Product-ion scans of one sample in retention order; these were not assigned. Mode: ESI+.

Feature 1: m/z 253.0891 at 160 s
mz,intensity
59.0642,46
88.9379,3
114.9527,4
116.9688,78
134.9788,6
152.9890,3
195.0360,100
253.0899,12

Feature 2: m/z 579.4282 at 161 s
mz,intensity
71.0894,2
89.0618,6
133.0861,13
175.0961,2
177.1119,7
221.1379,2
324.3263,2
341.7763,2
357.3379,2
385.3792,6
450.2632,1
458.7874,3
562.4042,2
564.3680,2
570.9142,26
571.4151,13
577.4685,2
579.4281,100

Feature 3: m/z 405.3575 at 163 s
mz,intensity
59.0641,55
84.0911,10
89.0631,10
116.9688,33
149.0244,32
151.0950,13
195.0367,85
241.0219,10
251.0502,20
293.1652,8
295.1988,11
301.2462,19
319.2840,71
322.1710,9
323.2275,30
387.0486,12
387.3261,16
405.3635,100

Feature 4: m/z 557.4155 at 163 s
mz,intensity
59.0641,2
71.0882,1
89.0615,7
133.0861,10
177.1120,7
195.0355,2
199.1261,1
201.0437,1
221.1376,3
265.1657,1
313.3103,3
357.3366,1
428.2647,2
436.7762,3
540.3896,2
548.8983,29
549.4014,6
557.4146,100

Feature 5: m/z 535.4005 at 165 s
mz,intensity
59.0629,2
89.0608,7
117.0900,2
124.0821,2
133.0863,15
177.1110,8
221.1376,3
243.1536,3
265.1673,2
313.3077,2
353.2202,3
357.3374,2
397.2431,2
406.2468,6
414.7647,4
526.8876,36
527.3848,6
535.4018,100

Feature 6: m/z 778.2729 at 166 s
mz,intensity
616.1758,100
618.1807,1
674.2291,17
778.2728,11

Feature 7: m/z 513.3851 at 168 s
mz,intensity
89.0618,9
133.0858,15
175.0957,2
177.1119,9
221.1379,4
321.2095,2
357.3332,4
379.1728,3
384.2359,5
392.7512,4
397.2496,3
453.1916,4
455.2740,3
496.3622,6
503.2984,4
504.8738,47
505.3781,7
513.3881,100

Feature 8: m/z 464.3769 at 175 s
mz,intensity
59.0639,2
126.0546,2
138.0545,14
161.0861,1
180.0641,4
195.0319,2
198.0765,1
267.2725,1
341.0217,1
362.3440,4
376.3561,5
386.3369,3
404.3514,10
423.3122,1
429.3260,3
446.3313,1
446.3642,3
464.3738,100

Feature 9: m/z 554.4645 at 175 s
mz,intensity
133.0854,3
177.1114,5
207.0310,10
223.0617,15
267.0000,12
281.0516,14
297.0839,5
299.2952,3
311.2923,3
327.2016,4
355.0700,44
371.1018,60
493.4115,6
519.1426,4
537.1448,6
537.4375,29
552.7239,3
554.4642,100

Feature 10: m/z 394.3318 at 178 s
mz,intensity
127.0866,6
146.8705,8
148.8899,31
149.0229,10
195.0329,7
201.0467,7
227.1989,6
232.9826,100
250.9955,14
293.0032,76
293.2145,7
311.0163,20
311.1713,6
352.2295,7
353.0635,12
377.2645,6
377.3011,7
394.3361,79

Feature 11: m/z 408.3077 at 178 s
mz,intensity
81.0209,15
149.0232,9
150.0880,7
164.1042,6
165.0164,17
166.0209,10
178.1205,7
195.0364,10
206.1533,11
221.1750,71
236.1624,7
248.1626,6
250.1772,100
251.0470,7
266.1731,44
362.2997,19
406.2937,18
408.3083,92

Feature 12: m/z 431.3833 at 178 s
mz,intensity
114.9528,2
116.9688,32
134.9790,5
151.0723,2
152.9900,3
165.0925,4
166.0955,2
167.0706,2
173.1312,4
195.0357,74
237.0820,100
237.1235,2
237.2197,3
244.1897,5
312.2957,2
373.2600,3
390.9713,2
431.3798,24

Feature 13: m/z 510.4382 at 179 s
mz,intensity
89.0620,4
103.0773,3
133.0879,5
177.1121,3
184.0736,9
211.2444,3
283.1745,5
293.2931,2
299.2961,2
352.3248,2
390.9831,2
433.3271,6
459.3438,2
475.3398,2
492.3474,3
493.4120,42
508.8113,3
510.4376,100

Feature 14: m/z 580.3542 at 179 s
mz,intensity
59.0662,3
116.9677,5
133.1052,2
134.9783,3
163.1138,1
195.0358,100
211.1503,1
223.1517,2
249.1549,3
309.2036,1
427.3064,1
439.3411,2
522.3469,1
522.4073,2
524.3154,1
545.4683,1
578.5568,2
580.3554,13

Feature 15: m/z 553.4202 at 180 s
mz,intensity
59.0633,27
184.0725,3
195.0334,2
298.2987,2
371.1016,2
381.1653,1
421.2961,2
493.0767,3
493.2194,2
493.2556,2
493.3315,4
495.2211,2
518.3555,3
535.2673,3
535.3867,2
535.4909,2
536.4002,4
553.4182,100

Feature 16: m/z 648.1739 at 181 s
mz,intensity
195.0367,2
341.3020,2
547.1381,2
560.1420,2
586.1611,2
589.1571,2
601.1465,2
602.1496,2
604.1835,2
605.1490,3
616.1827,2
617.2149,3
618.1827,2
619.1633,58
620.1707,4
630.1594,7
646.1073,2
648.1677,100

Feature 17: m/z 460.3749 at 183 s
mz,intensity
136.0731,3
164.0715,7
176.0715,11
194.1176,5
195.0340,3
309.2052,10
309.2571,4
313.2762,8
363.3144,5
383.2435,6
414.3770,15
419.2200,4
425.3267,12
425.3592,5
442.3691,23
442.3863,4
443.3451,4
460.3811,100

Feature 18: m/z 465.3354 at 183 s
mz,intensity
59.0627,70
195.0328,61
207.0707,11
210.1847,42
213.0071,100
227.2085,17
323.2353,13
383.2477,15
391.2142,55
405.2243,80

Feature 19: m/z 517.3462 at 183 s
mz,intensity
59.0627,2
179.1105,2
193.0471,34
232.9861,6
309.2075,7
323.2315,7
347.2951,3
387.3073,20
427.1670,8
434.2512,14
451.1942,3
455.3582,15
457.3320,8
461.1667,3
473.3598,5
499.3374,3
499.3658,7
517.3514,100

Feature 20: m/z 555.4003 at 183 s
mz,intensity
59.0644,18
59.0749,4
195.0383,4
223.0643,2
282.0552,3
309.2087,6
327.2278,5
356.0661,13
361.2657,3
371.1089,2
372.1008,3
372.1245,3
383.2454,6
495.2400,3
495.2746,3
509.3759,3
538.2742,3
555.3992,100

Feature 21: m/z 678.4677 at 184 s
mz,intensity
184.0730,6
558.1663,1
559.1713,3
616.1799,3
617.1804,15
618.1831,100
619.1810,1
678.4733,29

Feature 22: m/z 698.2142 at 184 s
mz,intensity
498.1498,2
521.1409,14
550.1815,1
579.1448,2
594.1711,20
638.1602,100
656.1711,13

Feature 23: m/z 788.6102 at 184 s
mz,intensity
184.0733,4
309.2113,14
310.2148,8
383.2475,4
384.2532,5
401.2576,3
402.2630,4
443.2694,48
444.2722,53
603.5365,2
636.4984,9
654.5088,8
696.5153,2
727.5421,3
728.5435,38
770.5269,3
771.5808,9
788.6069,100

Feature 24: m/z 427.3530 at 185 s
mz,intensity
157.0361,4
165.0912,22
171.1146,4
175.0434,33
195.0345,3
217.0155,5
233.0744,5
293.2304,6
307.2493,13
327.2928,3
351.3041,3
353.2443,3
367.2780,7
368.2927,3
385.2738,3
409.2738,6
409.3506,5
427.3471,100

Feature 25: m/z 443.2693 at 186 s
mz,intensity
309.2101,100
323.2252,12
327.2200,8
341.2382,1
365.2359,1
383.2475,12
443.2679,86

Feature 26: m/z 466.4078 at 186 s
mz,intensity
239.1461,15
309.2101,22
323.2238,44
324.2269,80
343.3008,14
361.3126,40
371.3056,17
378.3354,100
384.2505,19
388.3224,24
389.3008,18
406.2323,67
406.3335,28
424.3416,37
431.2584,23
448.3433,31
449.3894,44
466.4056,93

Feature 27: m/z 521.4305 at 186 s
mz,intensity
59.0644,14
135.1189,5
137.0572,5
195.0355,19
373.3473,5
397.3446,5
401.3400,23
407.3278,6
415.3641,13
419.3546,8
425.3420,20
439.2090,5
443.3517,38
461.3203,16
461.3622,100
479.3327,8
503.3690,43
521.4227,35

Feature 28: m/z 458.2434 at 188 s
mz,intensity
59.0646,7
114.0913,5
169.9740,5
195.0376,5
205.9976,34
217.0142,7
231.1428,7
233.1922,5
309.2220,6
324.1857,35
327.2884,32
423.3048,5
423.3757,14
440.2271,21
440.3469,5
441.3098,23
441.3295,17
458.2425,100

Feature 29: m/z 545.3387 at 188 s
mz,intensity
116.9673,2
140.9859,7
195.0299,2
201.0436,100
217.0178,4
340.3033,2
351.3082,23
367.2853,2
397.1968,4
415.3281,2
427.0120,2
485.1969,10
485.2792,2
485.3622,2
485.3793,8
527.3729,5
527.4063,3
545.3372,80

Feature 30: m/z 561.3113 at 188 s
mz,intensity
217.0176,100
367.2809,7
487.2627,2
501.1213,1
501.2778,4
501.3520,4
519.2852,1
544.4063,2
561.3152,30

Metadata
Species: Homo sapiens
Sample: material: white subcutaneous adipose tissue; method: QTOF positive mode
Project: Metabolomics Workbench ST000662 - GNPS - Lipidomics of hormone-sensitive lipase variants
